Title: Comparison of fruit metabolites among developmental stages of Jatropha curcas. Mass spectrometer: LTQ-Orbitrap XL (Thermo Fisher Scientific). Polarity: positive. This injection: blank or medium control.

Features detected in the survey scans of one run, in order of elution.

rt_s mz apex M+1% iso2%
10 130.008 1.1e6 - -
13 102.091 2.2e6 - -
13 116.976 9.3e4 - -
15 143.040 7.3e5 - -
23 130.008 1.1e6 - -
23 116.976 8.4e4 - -
25 132.004 7.0e5 - -
27 102.013 3.4e5 - -
29 102.091 1.9e6 - -
33 158.003 5.5e6 - -
33 102.091 2.1e6 - -
38 102.091 1.9e6 - -
38 102.013 3.4e5 - -
40 116.976 9.3e4 - -
44 130.008 1.0e6 - -
48 177.034 1.1e6 - -
48 143.040 8.3e5 - -
48 132.004 6.7e5 - -
48 102.013 3.9e5 - -
50 102.091 2.2e6 - -
50 130.008 1.1e6 - -
62 132.004 6.0e5 - -
62 173.030 3.7e5 - -
70 158.003 5.1e6 - -
70 102.091 2.6e6 - -
70 143.040 7.9e5 - -
70 173.030 3.4e5 10 -
72 102.013 4.1e5 - -
74 102.091 2.2e6 - -
76 130.008 9.7e5 - -
78 102.091 2.5e6 - -
82 130.008 8.7e5 - -
88 102.091 2.3e6 - -
91 158.003 4.1e6 - -
95 102.013 3.2e5 - -
97 102.091 1.9e6 - -
103 102.091 2.4e6 - -
103 121.122 5.9e5 - -
105 102.013 2.9e5 - -
111 132.004 4.8e5 - -
113 130.008 8.1e5 - -
113 121.122 7.6e5 - -
115 158.003 4.1e6 - -
115 102.091 3.0e6 - -
115 177.034 9.7e5 6 -
121 102.091 2.7e6 - -
123 130.008 6.6e5 - -
129 177.034 1.0e6 7 -
133 121.122 9.6e5 - -
135 158.003 3.8e6 - -
140 102.091 3.0e6 - -
140 121.122 1.1e6 - -
144 132.004 3.6e5 - -
146 121.122 1.2e6 - -
146 177.034 1.0e6 - -
146 143.040 4.3e5 - -
148 102.091 3.0e6 - -
148 134.987 3.3e5 - -
150 121.122 1.4e6 - -
150 130.008 5.7e5 - -
150 103.112 4.2e5 - -
158 143.040 3.2e5 - -
160 102.013 1.9e5 - -
162 235.185 8.4e4 20 -
164 158.003 3.3e6 - -
168 102.013 1.9e5 - -
174 177.034 9.6e5 - -
176 102.091 3.0e6 - -
180 158.003 3.2e6 - -
180 102.091 3.1e6 - -
180 103.112 6.1e5 - -
180 176.013 1.5e5 - -
184 121.122 1.7e6 - -
188 102.091 3.2e6 - -
190 121.122 1.8e6 - -
192 102.091 3.2e6 - -
196 102.091 2.7e6 - -
198 103.112 6.2e5 - -
212 121.122 1.9e6 - -
213 102.091 3.2e6 - -
217 132.004 2.6e5 - -
223 121.122 1.9e6 - -
225 102.091 3.4e6 - -
225 134.987 3.9e5 - -
225 179.013 1.9e5 - -
227 121.122 2.0e6 - -
227 130.008 4.1e5 - -
233 102.091 3.2e6 - -
233 158.003 2.9e6 - -
235 177.034 9.3e5 - -
235 103.112 6.8e5 - -
239 121.122 1.9e6 - -
239 103.112 6.4e5 - -
245 102.091 3.2e6 - -
245 121.122 2.1e6 - -
245 177.034 9.3e5 - -
247 130.008 3.8e5 4 -
251 102.091 3.0e6 - -
251 158.003 2.7e6 - -
251 120.024 1.6e5 - -
255 102.091 3.0e6 - -
272 102.091 3.3e6 - -
273 103.112 8.1e5 - -
273 134.987 3.6e5 - -
273 102.013 1.5e5 - -
275 177.034 8.7e5 - -
277 158.003 2.6e6 - -
283 125.986 6.3e5 - -
285 167.013 3.2e5 - -
285 102.034 2.8e5 - -
285 182.985 2.3e5 6 17
285 553.261 2.1e5 65 -
285 415.198 1.3e5 53 -
285 415.448 1.3e5 - -
285 151.035 1.0e5 - -
285 570.325 9.2e4 58 -
285 171.992 8.3e4 - -
287 121.122 2.3e6 - -
287 149.953 1.2e5 - -
289 102.091 3.0e6 - -
291 176.032 2.0e5 - -
292 177.034 8.6e5 - -
298 134.987 3.7e5 - -
306 158.003 2.4e6 - -
308 102.091 3.2e6 - -
310 121.122 2.4e6 - -
315 132.004 2.1e5 5 -
317 102.091 2.8e6 - -
317 121.122 2.2e6 - -
319 1123.677 4.5e5 68 24
319 821.405 1.6e5 91 -
319 413.266 8.4e4 - -
323 1139.651 1.5e5 76 22
325 102.091 3.1e6 - -
330 132.004 2.0e5 - -
332 121.122 2.5e6 - -
334 158.003 2.2e6 - -
334 103.112 8.9e5 - -
334 102.013 1.3e5 - -
336 176.032 2.0e5 - -
338 177.034 8.2e5 - -
344 121.122 2.6e6 - -
344 103.112 9.2e5 - -
344 132.004 2.3e5 - -
345 102.091 3.4e6 - -
345 158.003 2.3e6 - -
351 257.967 1.6e5 - -
351 254.009 1.5e5 - -
353 207.985 3.5e5 - -
353 227.016 1.4e5 - -
353 179.990 1.0e5 - -
353 273.040 8.7e4 - -
366 158.003 2.2e6 - -
374 102.091 3.2e6 - -
374 162.070 1.1e5 - -
379 121.122 2.6e6 - -
383 102.091 2.8e6 - -
387 102.091 2.9e6 - -
387 121.122 2.6e6 - -
389 102.091 3.1e6 - -
389 103.112 9.6e5 - -
390 209.024 1.4e5 - -
392 195.063 1.3e5 - -
394 102.091 3.1e6 - -
394 121.122 2.7e6 - -
398 121.122 2.7e6 - -
398 130.008 2.8e5 - -
398 179.013 1.5e5 - -
398 250.050 8.9e4 - -
402 158.003 2.1e6 - -
402 103.112 9.2e5 - -
402 181.011 9.3e4 - -
404 121.122 2.6e6 - -
409 121.122 2.5e6 - -
413 102.091 3.3e6 - -
415 121.122 2.8e6 - -
417 176.032 2.3e5 - -
419 121.122 2.5e6 - -
419 103.112 9.8e5 - -
420 102.091 3.2e6 - -
422 201.008 4.7e5 - -
424 177.034 8.4e5 - -
426 158.003 2.4e6 - -
426 172.977 1.2e5 - -
428 190.029 2.6e5 6 -
430 149.003 4.2e5 - -
434 164.030 1.0e5 - -
435 102.091 2.6e6 - -
435 195.026 1.9e5 - -
439 167.031 8.7e4 - -
441 102.091 2.6e6 - -
441 103.112 6.6e5 - -
443 190.047 1.1e5 - -
445 241.050 1.7e5 - -
445 134.039 1.5e5 - -
445 144.024 1.3e5 - -
448 103.112 7.4e5 - -
452 121.122 2.5e6 - -
452 130.008 2.5e5 - -
452 143.040 2.1e5 - -
